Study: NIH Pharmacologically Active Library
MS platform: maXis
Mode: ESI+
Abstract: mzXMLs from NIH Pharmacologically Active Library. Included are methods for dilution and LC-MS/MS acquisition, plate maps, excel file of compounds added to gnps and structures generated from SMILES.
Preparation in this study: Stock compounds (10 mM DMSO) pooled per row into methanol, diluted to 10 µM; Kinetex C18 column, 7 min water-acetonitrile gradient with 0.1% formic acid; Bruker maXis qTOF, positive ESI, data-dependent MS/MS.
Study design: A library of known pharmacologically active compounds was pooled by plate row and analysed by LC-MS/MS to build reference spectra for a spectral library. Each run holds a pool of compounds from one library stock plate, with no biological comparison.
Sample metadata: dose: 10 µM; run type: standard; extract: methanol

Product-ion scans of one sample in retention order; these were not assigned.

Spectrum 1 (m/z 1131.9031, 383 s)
strong (>30%): 468.4402 469.4424
medium (5-30%): 311.2892 368.3558 470.4448 471.4314 685.4345
weak (<5%): 102.0941 175.9734 197.0101 206.0165 208.0699 243.9526 318.8026 328.3163 329.3177 346.8786 351.3597 353.8600 369.3591 385.1908 412.3670 422.3335 451.9997 468.1960 471.5135 554.7330 670.1910

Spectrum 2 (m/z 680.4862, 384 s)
strong (>30%): 73.0202 226.9960 327.0716 371.1573 383.1419 431.8594 439.2018 440.2130 442.2027 495.2725 496.2712 551.3186 552.3356 581.5917 607.3832 640.6956
medium (5-30%): 147.1092 186.0921 343.2149 384.1563 405.1613 420.3236 432.3476 494.2765 511.1393 605.8577 606.8723 664.4943

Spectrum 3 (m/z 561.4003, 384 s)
strong (>30%): 147.1140 248.8230 260.8960 263.2480 288.9265 305.0350 307.1870 312.9414 331.2130 343.2260 344.1558 346.9676 359.2604 385.2728 411.7136 427.1367 436.0552 443.3041 488.1583 498.1158 525.3613 545.0441 559.5152
medium (5-30%): 271.0190 289.1802 462.1820

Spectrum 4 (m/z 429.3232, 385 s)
strong (>30%): 135.0510 158.1226 158.9722 163.0729 178.1183 189.0825 196.1117 202.1075 202.8948 204.0702 220.9764 223.8615 227.0292 238.1222 271.1896 271.2191 287.0319 311.2961 312.2941 318.3587 345.2128 352.2260 363.2857 372.2550 402.2464 412.2310 427.2851
medium (5-30%): 198.1320

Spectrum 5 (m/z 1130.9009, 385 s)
strong (>30%): 368.3541 468.4398 469.4457
medium (5-30%): 85.0108 179.8280 251.8430 311.2973 329.3108 369.3547 401.1056 421.2466 453.3635 464.2384 466.3034 467.0128 468.2135 470.4384 472.4132 473.2961 495.8976 510.2086 527.8279 578.5148 685.4026 685.4380 701.4200 776.7848 1127.0914

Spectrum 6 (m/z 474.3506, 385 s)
strong (>30%): 241.0735 363.9346 371.3737 418.3187 474.3445
medium (5-30%): 120.9581 158.9621 169.8757 181.1221 206.9977 252.1242 259.1182 262.1514 269.2005 275.8339 285.1837 289.1635 291.0076 321.1275 326.2156 334.2483 345.1019 436.2384 440.1755 470.3779 472.2136 472.3829 472.5084

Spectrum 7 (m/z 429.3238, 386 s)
strong (>30%): 429.3184
medium (5-30%): 102.0941 107.0496 135.0766 147.0368 149.0613 150.0690 151.0777 165.0492 169.1216 176.0765 179.8626 181.1220 189.1728 193.0854 195.0595 195.0971 204.9182 207.0973 214.1657 229.1753 252.1020 257.9085 266.1624 280.2010 288.0476 311.2994 405.1655

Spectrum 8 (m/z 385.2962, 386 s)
strong (>30%): 385.2946
medium (5-30%): 95.0838 107.0476 113.0496 119.0221 127.0053 129.8608 135.1158 135.9917 162.1294 188.9703 212.1462 221.1391 224.8273 277.1410 280.1443 295.0925 304.6736 309.1891 329.1950 337.2093 342.1355 344.2519 358.8080
weak (<5%): 316.1572 381.2286

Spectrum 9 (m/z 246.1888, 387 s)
strong (>30%): 230.1541 231.1600 246.1853
medium (5-30%): 58.0872 165.0873 173.0863 174.1241 175.0986 188.1229 203.1359 214.1245 215.1316 216.1380 228.8618 232.1619 232.1979
weak (<5%): 60.9569 74.0818 91.9466 120.0294 121.0652 134.0938 145.0906 146.0994 172.0927 174.0915 207.0861 221.1157

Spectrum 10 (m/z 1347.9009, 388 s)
strong (>30%): 685.4325 686.4401
medium (5-30%): 687.4390
weak (<5%): 105.0879 173.0784 355.0250 357.1357 431.9087 463.4233 486.8659 541.2124 598.7260 612.5922 650.0336 663.4531 665.4586 669.4590 669.5929 669.8968 683.5339 685.5731 686.2999 686.5530 687.1552 687.8909 688.4436 689.5571 1150.5837

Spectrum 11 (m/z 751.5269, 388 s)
strong (>30%): 131.0837 189.0877 261.9706 309.9066 328.0618 329.2380 346.0263 443.0943 456.4999 507.3527 521.1360 527.0593 550.9841 554.1326 569.3071 570.2857 571.3271 576.7679 618.2059 643.5496 646.3801 677.8118 680.8672 685.4232 686.4302 709.3945 736.3751 744.4714

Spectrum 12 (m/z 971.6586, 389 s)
strong (>30%): 685.4338 686.4338
medium (5-30%): 309.1993 310.2164 311.1340 311.2539 564.1520 588.4702 685.2817 685.5192 687.4315 929.6113
weak (<5%): 221.1595 247.1209 275.0836 307.1134 309.2358 437.1735 486.9405 496.0652 504.7468 583.8444 605.8375 617.8446 618.8146 630.0494 636.1389 682.4415

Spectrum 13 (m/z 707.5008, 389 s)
strong (>30%): 147.0777 283.1099 286.1183 313.1946 362.0949 372.9305 383.1475 430.1566 439.2031 440.2040 473.1784 495.2780 498.1508 499.3109 551.3168 552.3225 584.4842 607.3860 608.3781 624.4517 631.0439 636.7464 659.0204 662.1203 663.5294 664.4575 687.2228 705.3832

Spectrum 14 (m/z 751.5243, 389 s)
strong (>30%): 685.4257 686.4335 751.5134
medium (5-30%): 90.0896 256.0131 297.2157 299.9015 352.9205 357.7037 392.4427 394.7724 403.2323 418.8148 429.1747 448.1527 503.1696 564.8896 591.0513 608.3974 635.5968 664.4885 666.1364 685.5543 687.4443 695.6906 709.3702 749.4266 749.4807

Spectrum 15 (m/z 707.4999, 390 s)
strong (>30%): 707.4927
medium (5-30%): 116.1045 210.0266 220.9466 291.2178 339.3322 377.8008 383.1505 385.8550 400.4239 439.1929 443.1867 495.2476 507.3888 525.2777 533.2046 540.2454 552.3400 566.5516 570.4381 576.2665 602.1841 607.3575 663.4479 669.1967 682.9412 699.5917 703.4187

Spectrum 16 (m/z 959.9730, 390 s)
strong (>30%): 297.2356 685.4361 686.4467
medium (5-30%): 80.0723 107.9658 132.9934 237.1064 239.0965 257.1067 287.8651 296.1737 297.0752 297.1949 299.2269 301.1336 325.7302 510.8017 538.4012 566.8833 629.8350 640.6954 664.4530 672.2533 685.5287 703.4504 756.3901 884.3317 955.6424

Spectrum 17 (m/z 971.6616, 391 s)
strong (>30%): 685.4395 686.4429
medium (5-30%): 107.9720 158.9695 243.0457 283.9781 294.9316 304.3024 305.2017 309.2067 310.1295 311.2496 312.2481 313.2336 350.0811 481.3616 501.5908 503.5361 602.5553 610.7565 685.7892 687.4482 690.5979 748.3868 751.1281 827.3378 849.3796 969.6722

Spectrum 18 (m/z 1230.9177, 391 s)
strong (>30%): 186.1192 226.2200 368.3568 369.3878 423.3361 566.8359 567.1202 568.4571 569.4587 604.8684 702.7063 862.3113
medium (5-30%): 291.7513 294.9419 309.2105 312.2938 395.3859 432.2109 565.4626 567.9405 571.4606 601.4761 626.7371 685.4077 689.7352 817.3442 825.2438 1183.8269

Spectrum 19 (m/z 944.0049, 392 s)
strong (>30%): 127.0770 241.0454 281.1465 284.0653 288.1353 300.1430 474.7906 497.7825 503.1611 538.1935 653.7282 685.4330 686.4401 689.2388 690.3260 748.5884 774.3785 894.6244
medium (5-30%): 278.1523 278.2752 279.1989 337.2420 425.2178 687.4420 687.5886 734.7130 940.5975 941.6149

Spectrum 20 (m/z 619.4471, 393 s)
strong (>30%): 619.4379
weak (<5%): 107.9783 133.0302 133.0647 138.0348 176.8962 197.8632 226.8313 233.0877 283.2778 303.1471 318.3730 358.3747 365.7670 373.8311 387.1740 387.2328 411.7502 437.2283 438.2310 447.1975 462.1781 492.5349 543.9763 575.4074 587.9692 595.6677 617.4500

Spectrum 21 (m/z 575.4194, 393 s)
strong (>30%): 575.4126
medium (5-30%): 365.2419 548.2507
weak (<5%): 139.0726 190.0142 217.0620 220.9261 230.8083 270.1713 301.1406 326.8126 347.0309 382.4188 390.9145 393.2000 464.8047 464.8862 476.8359 478.4714 523.0195 530.3367 539.2750 541.6022 547.6497 555.2491 573.4707 573.5640 573.6042

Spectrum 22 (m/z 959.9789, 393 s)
strong (>30%): 219.1400 295.1029 296.1736 297.2402 298.1539 299.2011 412.9061 442.2156 447.3322 450.7780 619.6675 683.4205 684.1439 685.4301 686.3956 686.4429 807.7911
medium (5-30%): 204.0133 205.1235 245.0701 297.9887 301.1061 301.1286 495.2685 499.9924 660.7906 687.4745 699.2134

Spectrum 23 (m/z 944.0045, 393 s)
strong (>30%): 685.4339 686.4302 687.4207
medium (5-30%): 149.1346 197.9752 216.9242 223.1296 271.0094 279.1626 281.1814 282.9530 283.1338 284.2367 284.9082 286.1794 329.2385 380.3005 394.7850 436.8039 579.1517 625.7266 635.4022 684.5969 686.4843 687.4352 687.4760 688.4278 748.4203

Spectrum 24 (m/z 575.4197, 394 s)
strong (>30%): 575.4112
medium (5-30%): 393.2166
weak (<5%): 114.0910 129.0591 133.0646 147.1141 148.8985 149.1245 158.9671 173.0760 197.9695 237.9838 239.0627 244.1299 257.0909 277.2238 283.9782 305.7167 338.8669 341.8668 368.1382 401.2369 417.1754 449.0258 452.8591 475.7671 502.5365 539.5936

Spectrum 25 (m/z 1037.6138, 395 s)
strong (>30%): 375.2528 685.4382 686.4312
medium (5-30%): 196.8453 203.1471 270.9699 275.1566 281.1012 294.9455 372.2893 373.1769 374.3017 376.0622 376.2436 376.3159 376.8770 378.1619 378.3041 437.2364 458.6674 459.7976 544.8537 556.8632 564.5497 652.7263 701.4053 703.4384 850.3373

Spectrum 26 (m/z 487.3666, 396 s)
strong (>30%): 133.1035 137.0963 142.9960 145.0860 161.0768 168.0774 224.9167 226.8460 245.9836 305.1472 305.8279 329.0576 330.0512 349.1693 352.3264 354.8226 364.2381 384.2186 386.2264 416.9110 419.1776 483.2148 485.8566
medium (5-30%): 316.7730 340.0475 368.3099

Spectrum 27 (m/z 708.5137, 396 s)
strong (>30%): 132.9865 171.1021 222.1434 234.8745 301.1368 302.2015 311.2957 359.2225 383.1270 395.8728 427.2558 439.2054 440.2134 463.3036 495.2549 507.7206 551.3324 552.3326 553.3508 606.9357 607.3979 609.3888
medium (5-30%): 452.8716 480.7374 483.2673 527.8731 590.3019 608.9526

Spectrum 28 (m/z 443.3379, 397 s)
strong (>30%): 352.6822 443.3366
medium (5-30%): 159.9799 189.0167 189.1645 191.1544 191.1818 217.1996 248.0826 259.0796 261.1306 277.1343 280.0610 286.9238 291.0651 316.9786 321.2057 325.1573 325.6548 342.0250 343.1927 346.2376 349.3405 353.6877 354.4292 358.1597 399.7074 403.0288

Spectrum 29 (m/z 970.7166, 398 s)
strong (>30%): 685.4330 686.4375
medium (5-30%): 167.0958 218.2069 224.9138 253.0856 304.2915 305.2401 305.3058 306.2527 307.1241 309.1374 310.0189 311.2642 312.2482 334.9434 349.8206 355.1452 497.4141 676.9886 680.0370 682.4161 684.7297 687.4352 690.1797 727.4482 764.3865 795.8934

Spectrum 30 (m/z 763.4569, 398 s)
strong (>30%): 685.4351
medium (5-30%): 120.9930 250.1968 302.8871 312.8498 321.9088 328.1377 353.1153 425.1932 448.1783 495.2717 501.6845 522.8279 550.7649 573.8325 622.7724 633.4016 663.4480 663.4839 680.2031 684.7161 684.8463 685.6904 686.4321 687.4443 699.0655 729.3014 761.5498

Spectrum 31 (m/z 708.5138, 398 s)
strong (>30%): 290.8342 363.1678 383.1396 495.2626 496.2576 551.3253 552.3359 607.3939 608.4061
medium (5-30%): 80.8704 122.0923 145.0189 199.0350 248.8889 255.1606 268.8608 281.0277 299.1887 376.3130 408.7628 412.7885 416.1840 438.2231 439.2161 465.2635 553.2479 682.4161 686.5714

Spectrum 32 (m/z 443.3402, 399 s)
strong (>30%): 162.0558 173.0707 191.1473 231.1469 246.0273 247.9917 261.1208 265.1112 304.1978 329.8597 352.6782 353.1713 354.1894 354.6803
medium (5-30%): 116.0316 154.0175 167.0186 196.9905 212.1461 249.9293 265.1663 275.1796 278.1457 307.0788 346.1672 382.2122 404.1603 412.2872

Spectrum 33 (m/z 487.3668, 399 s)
strong (>30%): 152.0724 210.9506 277.8371 298.8755 305.2783 310.8991 313.2104 317.2054 323.9367 329.0216 336.9716 337.1214 357.8584 361.2473 371.2991 383.1583 383.2011 401.1863 405.2133 420.1725 427.3587 483.9590 484.4101 485.1024 485.1375 485.3830
medium (5-30%): 197.0883

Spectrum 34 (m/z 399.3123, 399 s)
strong (>30%): 399.3077
medium (5-30%): 109.1041 150.0958 164.8267 175.0125 183.0448 183.1741 214.1307 228.8439 228.9974 230.1675 237.0911 251.0033 252.8830 256.8994 262.0545 268.2052 283.2642 287.0148 292.0778 312.2341 324.6536 346.2487 358.1295 361.1187 389.0596 394.1363 397.2640

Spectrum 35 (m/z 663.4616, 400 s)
strong (>30%): 383.1393 439.2009 495.2631 551.3294 552.3295
medium (5-30%): 251.0437 307.1071 327.0811 384.1448 440.2061 496.2686 497.2682 553.3361 607.3856 608.3932
weak (<5%): 132.9980 173.0654 229.0576 310.2607 328.0858 382.9541 439.3320 441.2045 444.4613 492.6978 498.2653 550.0970 609.4009

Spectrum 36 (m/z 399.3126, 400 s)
strong (>30%): 123.0861 148.9713 163.1471 167.9459 181.0442 217.1057 223.0996 223.1293 224.9227 251.9465 256.0833 257.2184 264.0364 267.1437 280.0742 281.2078 299.3195 308.0421 324.6501 339.0463 356.2637
medium (5-30%): 129.1721 283.0933

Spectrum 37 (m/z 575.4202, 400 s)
strong (>30%): 144.9638 237.1646 247.1117 271.9338 282.8958 313.6705 341.1825 369.2080 373.2037 428.2849 434.2905 437.2903 440.8392 446.2758 453.3503 453.4435 457.2361 459.9852 464.8213 483.3855 486.1198 489.3461 532.9335 546.2708 567.7460 570.0294 573.3986 573.7656

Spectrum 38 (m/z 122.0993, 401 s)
strong (>30%): 90.0462 92.0555 106.0655 107.0736

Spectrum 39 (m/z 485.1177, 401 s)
strong (>30%): 135.0231 139.8999 167.1318 175.0795 227.0514 238.1373 281.8223 291.2178 310.2046 359.0717 361.0468 372.9038 391.0052 392.7940 392.9202 485.1230
medium (5-30%): 179.0120 242.8502 289.9794

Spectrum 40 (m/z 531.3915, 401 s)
strong (>30%): 531.3851
medium (5-30%): 139.8905 140.1424 141.8582 141.8748 166.9414 175.0347 177.9776 198.0253 231.8917 237.1125 246.1053 259.1339 261.1402 309.1223 311.0078 340.2897 357.2373 399.9978 443.1656 453.9013 465.2247 482.3882 496.9879 512.8052 513.3282 529.3881
weak (<5%): 377.2671

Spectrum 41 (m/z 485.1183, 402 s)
strong (>30%): 95.0837 130.9311 143.0888 147.1212 182.9747 213.9297 225.0689 226.2049 234.2069 243.1263 244.8330 253.7857 279.1024 284.0854 287.0383 300.0671 312.2937 319.1223 336.8071 350.0997 364.0481 367.2220 395.0060 410.2084 463.2992 465.4308 469.4756 482.3970

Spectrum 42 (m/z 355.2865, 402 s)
strong (>30%): 67.9021 101.9513 116.9682 119.9662 133.0301 146.0946 163.1318 193.0216 207.1721 228.0196 270.8551 297.1266 338.3576
medium (5-30%): 338.2221

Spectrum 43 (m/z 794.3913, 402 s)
strong (>30%): 62.9337 130.0603 130.1613 136.1146 206.0364 251.0569 292.0913 345.1828 385.0109 391.8478 420.7601 454.1388 517.2995 533.2642 537.3810 554.9717 565.0697 573.5081 574.2042 579.2850 583.3351 588.1809 593.2164 685.4333 686.4160 686.4544 687.4392 781.5338

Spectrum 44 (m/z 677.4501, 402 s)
strong (>30%): 439.1956 495.2640 496.2725 551.3290 552.3400 607.3906
medium (5-30%): 251.0506 254.7982 277.7773 297.8097 327.0677 328.0799 357.1959 365.8694 379.7259 383.1380 440.2046 440.7807 482.3882 485.4574 496.2162 529.5342 608.3932 624.4620 632.4299 638.9114 663.4479 664.4417

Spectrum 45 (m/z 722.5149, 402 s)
strong (>30%): 685.4319
medium (5-30%): 439.1997 495.2659 551.3335 686.4295
weak (<5%): 233.1938 315.9305 365.0818 383.1284 386.1755 419.8624 420.0174 425.1274 443.1447 463.7320 496.2592 497.2825 537.4918 552.3169 553.3254 586.9507 647.4484 649.8257 656.1270 663.4489 685.3305 686.0966 703.4503

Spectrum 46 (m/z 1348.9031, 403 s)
strong (>30%): 685.4337 686.4357
medium (5-30%): 687.4400
weak (<5%): 496.2603 682.7172 688.4392 689.4492

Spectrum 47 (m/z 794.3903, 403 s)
strong (>30%): 794.3799
medium (5-30%): 107.0495 130.1613 134.1226 136.1151 322.1157 323.1023 356.0908 360.3322 376.3204 376.3822 385.1904 385.2216 400.0454 530.9594 534.4781 574.1802 643.8676 645.7123 685.4237 686.4040 686.4421 686.7117 714.5736 747.4038 750.3805 792.3312 792.3929

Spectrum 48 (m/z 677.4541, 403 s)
strong (>30%): 383.1404 439.2003 495.2678 496.2601 551.3234 607.3777 608.3906
medium (5-30%): 107.9678 203.0533 251.0413 291.1565 312.8038 313.1806 327.0747 338.1232 356.2635 363.1182 383.1814 384.1339 404.4962 405.0328 424.8933 438.3061 490.3722 551.3812 552.3318 611.1743 677.4531

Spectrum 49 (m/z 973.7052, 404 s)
strong (>30%): 311.2543 685.4327 686.4366
medium (5-30%): 189.0877 192.9248 211.9837 280.2106 308.1556 309.1205 309.1432 310.1393 311.1726 312.1881 313.1242 313.2475 315.1773 330.8615 361.2773 468.0793 537.4084 573.4603 583.7964 672.0826 672.5471 687.4125 687.4621 703.4553 798.3146

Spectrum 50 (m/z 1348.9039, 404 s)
strong (>30%): 685.4354 686.4370
medium (5-30%): 687.4413
weak (<5%): 551.3193 552.3246 685.3209 685.6062 686.3492 686.5359 686.5916 688.4432 689.4595 703.4554

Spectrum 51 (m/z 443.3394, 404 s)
strong (>30%): 104.9981 115.0495 135.1225 136.9889 140.9516 148.1190 175.0266 191.1375 218.0361 230.0646 246.1831 257.8409 266.0288 275.1562 278.0657 288.1856 291.0783 325.1302 336.2664 339.1852 352.0534 352.6732 353.1788 355.6813 367.0959 367.1302 375.1706 404.2279
